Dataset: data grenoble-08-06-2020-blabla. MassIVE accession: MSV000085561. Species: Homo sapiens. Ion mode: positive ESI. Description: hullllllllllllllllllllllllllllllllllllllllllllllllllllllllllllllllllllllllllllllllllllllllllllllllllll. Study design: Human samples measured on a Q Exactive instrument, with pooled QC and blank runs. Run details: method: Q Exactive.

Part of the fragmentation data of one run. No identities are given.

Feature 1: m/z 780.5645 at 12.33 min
over 70%: 184.0760 780.5635
30 to 70%: 86.0983
10 to 30%: 125.0018
up to 10%: 60.0825 71.0747 146.9839

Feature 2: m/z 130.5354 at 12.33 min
over 70%: 84.0462 84.0826 97.0095
30 to 70%: 85.0086 108.0248 120.0257
10 to 30%: 67.9366 88.0060
up to 10%: 56.0510 71.9312 85.0496 94.0140 96.9538 126.9738

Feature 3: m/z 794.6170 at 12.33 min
over 70%: 184.0760
30 to 70%: 86.0983 794.6146
10 to 30%: 125.0018
up to 10%: 60.0825

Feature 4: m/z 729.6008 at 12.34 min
over 70%: 184.0761
30 to 70%: 86.0983 729.6006
10 to 30%: 125.0018
up to 10%: 60.0825

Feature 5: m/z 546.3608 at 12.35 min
over 70%: 546.3605
30 to 70%: 146.9839
10 to 30%: 57.0715 86.0983 341.3097
up to 10%: 57.0352 71.0746 71.0873 81.0716 83.0873 85.1030 95.0875 109.1031 487.2849

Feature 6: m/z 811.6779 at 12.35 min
over 70%: 184.0760
30 to 70%: 86.0983
10 to 30%: 125.0018
up to 10%: 60.0824 71.0747 185.0795

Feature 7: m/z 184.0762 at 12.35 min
over 70%: 184.0759
30 to 70%: 86.0983 125.0018
10 to 30%: 60.0825 116.9738
up to 10%: 72.9389 113.9654 114.9581 114.9669 115.9659 117.9817 131.9763 132.9687 141.9852

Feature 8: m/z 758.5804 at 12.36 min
over 70%: 184.0760
30 to 70%: 86.0983 758.5794
10 to 30%: 125.0018
up to 10%: 60.0825

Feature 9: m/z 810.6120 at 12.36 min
over 70%: 184.0760
30 to 70%: 86.0983 810.6107
10 to 30%: 125.0018
up to 10%: 60.0825

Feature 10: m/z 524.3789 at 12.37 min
over 70%: 184.0761
30 to 70%: 86.0983 524.3787
10 to 30%: 125.0018
up to 10%: 60.0825

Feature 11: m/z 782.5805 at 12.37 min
over 70%: 184.0761
30 to 70%: 86.0983 782.5800
10 to 30%: 125.0018
up to 10%: 60.0825

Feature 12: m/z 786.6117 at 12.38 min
over 70%: 184.0761
30 to 70%: 86.0983 786.6091
10 to 30%: 125.0018
up to 10%: 60.0825
